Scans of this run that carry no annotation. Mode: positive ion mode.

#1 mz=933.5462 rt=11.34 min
933.5571	10000
313.2746	1794
589.4827	1405
655.3323	1282
179.1435	831
681.3397	590
629.2722	574
630.2498	492
931.5281	461
656.3500	457
329.2117	426
351.2520	410

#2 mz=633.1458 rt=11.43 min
633.1494	10000
357.0704	714
355.0719	443
356.0678	434
287.0120	432
225.0583	378
224.0613	364
299.0601	345
285.0140	330
223.0645	296
286.0119	294
300.0607	268
301.0593	265
358.0688	213

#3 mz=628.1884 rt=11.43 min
355.0695	10000
299.0626	6479
285.0101	5972
223.0629	5786
225.0429	3796
356.0697	3091
359.0293	3088
266.9990	1693
357.0672	1655
286.0079	1447
300.0590	1407
371.1011	1324
224.0623	1198
281.0524	1073

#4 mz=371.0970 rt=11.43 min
285.0121	10000
267.0002	4167
299.0612	3896
268.9817	3794
283.0259	1683
287.0046	1345
286.0093	1174
281.0510	1152
301.0595	1079
300.0681	998
267.9998	930
303.0197	797
167.0518	561
169.0389	527

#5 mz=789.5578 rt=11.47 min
789.5629	10000
184.0726	1247
415.2826	674
397.2686	494
398.2726	180
416.2891	175
358.2783	130
185.0762	121
357.2810	79
337.2729	64
359.2958	59
787.5417	59

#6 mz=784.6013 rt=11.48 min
357.2787	10000
184.0735	4292
358.2804	3147
339.2701	730

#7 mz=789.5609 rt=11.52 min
789.5662	10000
184.0720	5698
787.5467	835
415.2779	736
397.2693	618
185.0775	540

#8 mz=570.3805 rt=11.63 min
182.0487	10000
250.1111	3743
196.0649	3369
502.3203	2981
194.0507	2812
570.3873	2061
514.3235	1504
284.2910	1299
183.0481	1256
568.5635	1251
503.3272	1141
251.1201	899
311.3058	768
195.0538	662

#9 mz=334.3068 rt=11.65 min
98.0621	10000
152.1072	6694
306.3130	4224
240.2674	2624
277.1295	2545
122.0569	2152
206.0437	2126
249.8766	2126
236.8765	2100
135.1214	2048
180.1328	2048

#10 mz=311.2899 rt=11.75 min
102.0890	10000
131.0862	6133
219.8664	5054
88.0782	4949
236.8810	4846
93.0684	4741
220.8831	4434
256.2629	4072

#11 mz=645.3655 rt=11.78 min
282.2786	10000
286.0198	2125
318.0536	1779
283.2789	1760
364.1010	1377
355.2709	1124
346.0815	958
645.3592	895
643.2792	822
288.0360	673
483.3659	642
643.4988	605
159.1162	556
235.1428	531

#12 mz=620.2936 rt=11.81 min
540.0057	10000
561.2854	8457
477.9898	3877
558.0176	3572
562.2876	3137
393.9704	2340
475.9930	2284
455.9862	2076
415.9731	1620
413.9778	1361
331.9530	1082
593.2768	978
541.0089	938
351.9612	867

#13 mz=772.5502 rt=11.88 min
362.3045	10000
712.5815	3135
713.5947	2734
363.3068	2646
313.2761	2462
184.0734	1902
255.2099	1159
256.2141	1148
754.5763	1104
666.5683	843
556.4790	760
173.1332	715
342.2830	660
239.1231	649

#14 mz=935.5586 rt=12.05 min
935.5690	10000
769.4844	5762
770.4971	3169
769.3854	609
681.3564	457
305.2538	442
336.1232	432
491.2538	432
519.2795	428
274.2638	378

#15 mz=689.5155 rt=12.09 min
689.5163	10000
686.4338	1342
575.4987	1054
107.0864	534
147.1185	534
576.4977	529
319.2213	497
95.0864	470
687.3483	470
229.1638	420
357.2722	374
239.0856	370
247.1692	365

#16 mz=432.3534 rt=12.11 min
191.1058	10000
151.0755	4338
164.0821	2710
189.0918	1708
192.1091	1082
135.0781	876
177.0917	795
152.0814	593
163.1108	571
203.1087	485
205.1250	408

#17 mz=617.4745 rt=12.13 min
617.4750	10000
540.0049	7993
477.9860	3796
339.2484	3206
455.9893	2344
335.2190	2172
558.0114	1812
561.2935	1381
351.9552	1323
393.9702	1259
475.9932	1259
331.9494	1208
413.9684	1165
615.4628	1086

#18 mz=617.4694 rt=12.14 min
617.4753	10000
540.0068	4568
477.9901	2844
339.2483	2234
335.2180	1887
558.0182	1727
476.0034	1420
331.9587	1212
455.9935	1107
415.9743	1013
317.2094	953
351.9638	953
337.2409	919
413.9789	914

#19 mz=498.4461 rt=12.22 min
208.2067	10000
196.2053	1808
209.2080	1764
226.2166	1439
197.2131	477

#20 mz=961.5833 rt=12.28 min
961.5836	10000
681.3475	731
683.3608	509
736.5393	394
682.3334	356
221.1554	241
799.5182	216
684.3620	199
339.2719	190
681.2494	188
188.9142	177

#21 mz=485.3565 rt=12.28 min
485.3619	10000
228.2316	3262
283.2625	1786
255.2237	843
256.2645	806
284.2654	738
209.0769	645
483.3718	558
102.0925	552
183.1727	527
133.1060	515
229.2332	508

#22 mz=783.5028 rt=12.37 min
184.0738	10000
783.5002	4780
505.2799	1893
519.2889	1803
210.2243	1109
290.0158	1094
266.2869	937
452.2419	891
668.4557	628
781.4886	542
485.3579	522
381.2264	511
247.2010	486
508.3138	476

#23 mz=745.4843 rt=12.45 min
745.4875	10000
491.2550	3369
550.5197	1284
495.2863	918
184.0781	707
492.2595	707
496.2886	596
243.2087	591
262.2523	519
219.1349	510
551.5167	481
97.0270	476
185.0517	438
264.2470	423

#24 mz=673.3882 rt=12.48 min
308.2962	10000
309.2966	2563
334.0829	1718
641.3658	1396
316.0710	751
642.3673	688
336.0792	541
200.1641	531
643.3872	492
671.4884	489
95.0839	443
355.2679	443

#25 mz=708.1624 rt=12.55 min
708.1678	10000
607.3943	1931
595.4747	1634
495.2657	1431
551.3253	1426
134.9833	1273
300.0682	782
299.0591	733
663.4534	723
184.0804	708
121.0622	698
356.0830	683
552.3243	634
596.4692	589

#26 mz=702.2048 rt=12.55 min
355.0713	10000
184.0734	9673
359.0293	6001
299.0637	5220
223.0640	4937
225.0411	3557
285.0113	3362
356.0707	3035
371.1042	2317
360.0240	1959
281.0505	1893
429.0886	1771
286.0095	1757
357.0667	1740

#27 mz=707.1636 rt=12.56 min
707.1695	10000
357.0653	911
356.0690	780
355.0675	557
299.0630	534
225.0454	528
223.0648	505
301.0547	439
300.0638	399
287.0073	374
373.0992	327
358.0717	325
362.0314	319
361.0272	305

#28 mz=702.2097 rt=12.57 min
355.0696	10000
299.0616	6401
223.0634	4690
285.0096	4392
359.0282	4265
356.0698	3213
184.0736	2742
225.0415	2698
371.1021	2135
429.0880	1702
357.0682	1537
281.0513	1388
300.0627	1351
341.0176	1292

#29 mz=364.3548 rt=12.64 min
364.3570	10000
308.2984	1913
95.0834	775
237.1117	543
309.3042	503
218.8645	474
112.9955	445
334.2626	445

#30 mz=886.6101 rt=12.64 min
494.3277	10000
884.6097	4612
495.3267	2495
341.2808	2278
357.2753	1555
850.6010	985
358.2781	859
342.2795	848
323.2829	722
339.2690	581
496.3326	576
330.1738	515
318.1673	475
494.2254	475

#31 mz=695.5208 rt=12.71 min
695.5222	10000
262.2542	911
693.5106	727
552.5313	655
190.8995	475
553.5399	461
693.5737	417
221.1143	396
583.3159	378
146.0936	371
280.2522	356
499.3199	353
591.3453	345
313.2750	317

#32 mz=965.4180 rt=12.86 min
797.5142	10000
798.5300	5469
799.5248	1479
519.2879	1448
797.4409	854

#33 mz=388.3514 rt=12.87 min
122.0950	10000
107.0699	2233
119.0844	804
184.8889	804

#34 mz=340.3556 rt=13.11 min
340.3569	10000
102.0875	1368
97.0998	637
111.0785	514
338.3415	352
214.2160	344
111.1142	339
135.1165	335
97.0615	324
116.1047	268
109.0997	248
149.1330	246
122.1038	239
144.1370	237

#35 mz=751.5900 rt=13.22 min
357.2792	10000
358.2832	2410
647.4292	1238
345.1601	873
109.1000	747
275.1965	721
195.1385	717
261.1876	690
243.2126	669
321.2599	638
339.2611	621
221.0776	586
263.2133	582
195.0675	573

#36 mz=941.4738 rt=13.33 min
773.5642	10000
774.5676	4443
775.5718	1382
895.4730	1071
415.2833	934
776.5793	769
775.5176	746
897.4678	449
773.4303	430

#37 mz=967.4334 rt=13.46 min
799.5295	10000
800.5434	5034
801.5403	1047
521.2906	904

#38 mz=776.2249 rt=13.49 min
355.0704	10000
299.0615	5190
223.0635	4460
359.0275	4333
356.0697	2732
371.1012	2668
285.0086	2379
360.0270	1824
429.0895	1630
357.0670	1537
300.0613	1448
167.0554	1313
281.0511	1185
225.0414	1028

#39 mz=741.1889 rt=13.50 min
299.0612	10000
359.0284	8237
239.0958	5562
167.0549	3774
281.0503	3755
225.0423	2915
300.0616	2754
344.9762	2549
149.0434	2430
341.0173	2349
355.0690	2234
221.0844	1971
360.0275	1971
415.0392	1876

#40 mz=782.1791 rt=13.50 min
782.1888	10000
357.0668	1476
356.0673	1080
361.0290	984
355.0699	934
358.0729	889
301.0638	871
300.0615	778
225.0551	692
223.0629	625
371.1073	597
359.0551	588
360.0280	548
287.0073	503

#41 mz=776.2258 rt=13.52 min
355.0699	10000
299.0625	5020
359.0288	4385
223.0628	3877
285.0105	3491
356.0713	2827
371.1013	2145
357.0682	1699
225.0437	1606
429.0908	1559
300.0617	1423
360.0322	1350
167.0551	1224
281.0511	1166

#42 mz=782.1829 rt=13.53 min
782.1882	10000
357.0698	1956
356.0657	1733
358.0682	1466
299.0615	1084
301.0576	946
355.0699	839
300.0627	834
359.0252	728
285.0112	661
361.0256	635
432.0906	634
184.0750	526
362.0312	520

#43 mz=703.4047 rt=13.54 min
671.3831	10000
703.4096	7681
672.3864	3477
645.3676	2449
631.3227	1377
228.1508	1232
689.3881	965
647.3597	912
184.0713	902
648.3456	800
575.5004	790
646.3690	781
497.2848	747
673.3911	747

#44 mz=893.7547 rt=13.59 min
429.3717	10000
165.0915	3625
430.3750	3230
163.1100	988
219.1421	515
201.1282	467
205.1242	465
247.1668	433

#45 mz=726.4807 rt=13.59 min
685.4395	10000
686.4387	5059
552.3271	1541
648.4291	1399
647.4250	1189
569.2983	1105
625.3649	980
496.2685	896
687.4398	875
551.3392	859
513.2334	775
231.1479	665
495.2432	581
514.2513	576

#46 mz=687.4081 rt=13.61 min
687.4148	10000
685.4361	4949
573.4935	594
685.5389	502
575.4963	306
685.3599	291
135.1205	226
574.4978	225
576.5079	218
414.2857	205

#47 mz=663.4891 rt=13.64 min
495.2650	10000
551.3272	6416
663.4956	5127
439.2040	3557
496.2679	2312
552.3313	1841
440.2081	1722
607.3973	1315
647.4254	1178
608.3893	1004
576.4644	904
383.1353	863
591.3561	834
495.2072	723

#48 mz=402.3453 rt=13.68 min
137.0585	10000
177.0911	9727
138.0650	3152
402.3476	2444
163.0736	1763
136.0508	1547
178.0967	1124
150.0677	875
191.1081	839
151.0724	609
139.0719	544
149.0614	536
108.0535	514

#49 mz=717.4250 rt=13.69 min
669.4037	10000
702.4039	8965
670.4044	5400
703.4021	4248
497.2786	2379
402.2908	2125
671.4207	1819
704.4125	1448
687.4235	1220
417.3065	1050
498.2788	989
514.2484	944
717.4241	875
481.2520	845

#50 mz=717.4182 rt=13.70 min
702.4021	10000
669.4044	9697
670.4108	5703
703.4016	5034
497.2762	2576
671.4156	1910
687.4089	1527
717.4271	1492
416.3091	1396
402.2859	1293
498.2856	1030
655.3889	972
514.2454	857
228.1487	806

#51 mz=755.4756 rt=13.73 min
583.3182	10000
639.3806	6924
527.2505	5864
695.4448	5381
584.3289	4202
640.3887	3687
696.4463	3660
528.2562	1956
535.2963	1664
174.1383	1232
509.2452	1204
479.2471	1130
419.2249	1123
647.4194	1103

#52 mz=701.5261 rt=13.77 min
401.2650	10000
701.5320	6489
402.2677	2213
323.2560	769
403.2729	446

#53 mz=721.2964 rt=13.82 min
553.3873	10000
495.2628	5327
554.3925	4263
551.3246	3855
607.3890	3696
703.4101	2437
663.4641	1620
670.4124	1322
439.2071	1066
552.3260	956
181.0837	871
608.3942	871
555.4099	828
496.2820	779

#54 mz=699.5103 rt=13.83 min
401.2655	10000
699.5140	6060
321.2393	3799
402.2658	1211
322.2440	770
592.3692	650
403.2708	607
697.4893	604
597.4863	508
125.0200	488
452.3620	461

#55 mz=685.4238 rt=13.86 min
575.4969	10000
683.5197	5840
574.4890	5069
573.4920	3996
123.0422	2866
197.0795	2838
682.5075	2673
166.9778	2535
281.1327	2288
664.4444	2288
294.2534	2232
303.9447	2232
109.0979	2205
351.2901	2149

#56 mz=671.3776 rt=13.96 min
671.3848	10000
356.0772	621
355.0721	485
669.4977	464
654.5529	440
197.0792	356
373.0686	335
137.0554	300
609.4962	290
225.0399	286
543.4763	272

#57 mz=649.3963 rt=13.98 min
537.2782	10000
387.1710	9673
363.1731	4954
593.3417	4229
538.2776	3203
649.4028	2900
481.2195	2737
388.1703	2700
495.2661	2573
594.3352	2537
647.4218	2278
307.1098	2184
331.1107	2102
419.2364	1422

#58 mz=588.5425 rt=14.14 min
558.0126	10000
559.0201	3316
149.1306	3186
191.1060	3055
455.9839	2977
197.0772	2821
151.0773	2638
263.1320	2586
123.0393	2350
417.3672	2298
586.0570	2298

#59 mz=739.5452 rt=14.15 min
739.5447	10000
461.2840	3457
647.4158	2664
648.4282	1008
462.2855	994
679.4702	946
479.2473	925
197.0892	883
679.4431	883
591.3516	862
455.2052	828
624.3882	814
403.2583	793
511.2721	695

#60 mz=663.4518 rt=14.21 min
495.2634	10000
439.2001	4307
551.3286	3804
496.2688	2676
607.3855	1831
552.3305	1536
383.1369	1216
608.3882	876
495.2122	848
497.2709	797
663.4512	792
440.2048	753
553.3339	415

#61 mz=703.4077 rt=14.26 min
671.3821	10000
701.4340	4956
672.3854	3882
483.2257	2004
645.3659	1791
673.4016	1252
685.4184	1072
700.4202	793
646.3798	632
701.5418	571
575.5023	542
686.4055	542
277.0648	538
631.3038	439

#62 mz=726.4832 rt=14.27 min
647.4220	10000
685.4351	7720
648.4250	4700
535.2968	3293
591.3645	2905
686.4396	2581
496.2685	1798
495.2659	1433
552.3390	1300
551.3209	1287
687.4326	1148
608.3849	1033
549.3163	979
649.4254	930

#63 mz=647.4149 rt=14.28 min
535.2977	10000
647.4222	8550
591.3611	8501
479.2371	4644
536.2997	4314
592.3655	4192
423.1719	1851
480.2401	1442
593.3630	954
537.2967	745
424.1747	470
367.1110	434

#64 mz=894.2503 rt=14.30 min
355.0703	10000
299.0621	4543
356.0722	4287
371.1006	3545
359.0295	3525
357.0672	3152
285.0104	2920
239.0931	2869
429.0877	2142
223.0651	2098
360.0298	1583
341.0150	1180
225.0453	1155
415.0407	1122

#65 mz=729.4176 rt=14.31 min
729.4199	10000
685.4335	1768
647.4226	1765
648.4232	1451
686.4385	1315
591.3573	1043
535.2925	996
592.3640	812
687.4462	812
649.4254	604
683.4211	566
536.3033	389
195.1397	316
593.3674	243

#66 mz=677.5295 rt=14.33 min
377.2665	10000
677.5344	5171
378.2725	3279
321.2387	2468
675.5161	1511
401.2647	1117
551.3296	746
661.4406	699
323.2554	676
493.2477	531
125.0242	508
495.2630	480
549.3162	468
322.2449	406

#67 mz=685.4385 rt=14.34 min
685.4338	10000
669.4884	948
670.5016	663
683.5442	544
181.0842	524
573.4955	504
195.0969	492
169.0262	464
419.2227	449
575.5115	449
197.0789	417
313.2792	405
683.4666	405
263.2323	385

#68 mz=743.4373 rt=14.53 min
743.4412	10000
702.4103	1699
741.4666	1362
683.4257	862
337.1735	571
237.1070	541
607.3782	475
685.4360	413
459.2756	393

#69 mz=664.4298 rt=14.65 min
495.2644	10000
439.2056	6543
496.2702	4009
551.3315	3699
607.3884	3379
405.3511	2991
552.3274	2712
440.2090	1895
383.1419	1344
295.2417	1263
497.2777	1014
109.1026	1000
227.1798	952
608.4069	770

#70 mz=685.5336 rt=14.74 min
685.5386	10000
683.5172	4389
323.2567	2751
321.2375	1729
385.2646	1221
137.0546	719
275.1258	673
682.5178	660
625.5114	653
147.1170	640
237.1100	640
402.2749	587
683.3760	548
195.0908	534

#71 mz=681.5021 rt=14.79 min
401.2660	10000
681.5078	7041
402.2701	2402

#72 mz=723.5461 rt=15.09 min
723.5559	10000
685.4316	5024
445.2902	4626
686.4331	1516
446.2914	1349
361.2666	1204
123.0411	544
495.2778	533
607.3862	499
362.2720	406
496.2714	373
623.3898	373
551.3334	354
721.3997	354

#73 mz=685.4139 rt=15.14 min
683.5515	10000
573.4744	7882
123.0396	7271
197.0768	6971

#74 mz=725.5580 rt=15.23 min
685.4349	10000
686.4400	3479
665.5492	931
687.4360	870
495.2730	683
148.9962	591
363.2785	504
123.0446	439
647.4311	420

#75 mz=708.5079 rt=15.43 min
551.3287	10000
495.2640	8228
607.3882	5317
552.3345	4412
663.4508	3232
496.2665	2974
439.1992	2622
608.3901	2295
664.4465	1089
123.0405	1048
609.4026	911
597.4779	829
575.5051	795
497.2645	740

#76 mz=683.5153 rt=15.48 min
401.2667	10000
683.5194	8379
402.2706	4451
403.2853	1239
597.4744	554

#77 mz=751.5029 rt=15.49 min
683.5224	10000
401.2651	7578
684.5242	4314
402.2682	1542
685.5253	1172
403.2796	992
711.3740	422

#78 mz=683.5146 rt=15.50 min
401.2680	10000
683.5228	9126
402.2691	3113
403.2762	856

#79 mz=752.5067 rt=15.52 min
683.5192	10000
401.2682	7324
684.5244	4966
402.2682	2717
685.5227	1055
125.0189	632
403.2602	470

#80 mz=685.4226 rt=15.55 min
401.2673	10000
683.5198	7111
402.2685	1256
125.0189	769
175.0394	663
175.1125	649
196.0657	649

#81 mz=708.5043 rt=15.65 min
495.2649	10000
551.3286	8540
607.3896	6997
663.4565	4529
552.3306	3464
608.3957	3279
496.2698	2837
664.4574	2656
439.2011	1587
553.3444	676
609.3960	643
440.2055	588
665.4666	460
497.2773	412

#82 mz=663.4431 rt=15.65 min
495.2664	10000
439.2005	4441
551.3334	4197
552.3306	3196
496.2655	2981
607.3821	2502
440.2009	1316
608.3972	914
497.2756	751
551.2766	722
663.4335	623
609.4150	617
383.1429	611
235.1306	530

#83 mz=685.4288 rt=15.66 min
685.4351	10000

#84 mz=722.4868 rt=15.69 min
685.4335	10000
495.2662	3665
551.3325	2996
607.3923	1815
552.3263	1527
496.2662	1384
663.4561	1287
439.2010	874
608.3784	874
497.2766	441

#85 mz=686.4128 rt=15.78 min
685.4348	10000
686.4388	4580

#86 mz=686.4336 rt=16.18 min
686.4399	10000
184.8768	157
353.1920	153
163.1118	151

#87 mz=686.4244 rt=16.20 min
123.0452	10000
291.1464	6991

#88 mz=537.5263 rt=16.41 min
282.2782	10000
283.2845	1620
256.2644	1443
311.2947	1038
299.3001	980
284.2875	808
281.2995	444

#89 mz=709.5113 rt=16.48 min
495.2624	10000
551.3292	9897
607.3915	6807
552.3339	4099
663.4509	3767
608.3994	3696
496.2711	2512
664.4570	2239
439.2010	2229
553.3439	1075
383.1368	746
597.4937	677
609.3970	657
195.1002	617

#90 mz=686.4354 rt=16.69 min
686.4364	10000
181.0813	506
195.1048	412
180.0537	285

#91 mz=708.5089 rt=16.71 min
495.2644	10000
607.3908	7378
551.3269	6895
663.4501	4160
496.2688	3577
552.3364	2620
664.4608	2123
608.3864	1892
439.2021	1333
134.9771	1082
597.4889	512
609.3745	512
575.5046	491
598.4794	460

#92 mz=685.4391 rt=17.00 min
685.4327	10000
197.0832	186
295.1145	175
331.1587	155
391.2392	154
109.1009	146
497.2710	131
489.0273	123

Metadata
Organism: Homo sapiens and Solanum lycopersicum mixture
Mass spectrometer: maXis
Study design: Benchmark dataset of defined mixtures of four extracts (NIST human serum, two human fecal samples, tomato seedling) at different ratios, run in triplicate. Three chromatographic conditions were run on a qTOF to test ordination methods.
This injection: serum percent: 20; material: mixture of human serum (NIST SRM 1950), human fecal extracts and tomato seedling extract; extract: 70/30 methanol/water, SPE Oasis HLB
Data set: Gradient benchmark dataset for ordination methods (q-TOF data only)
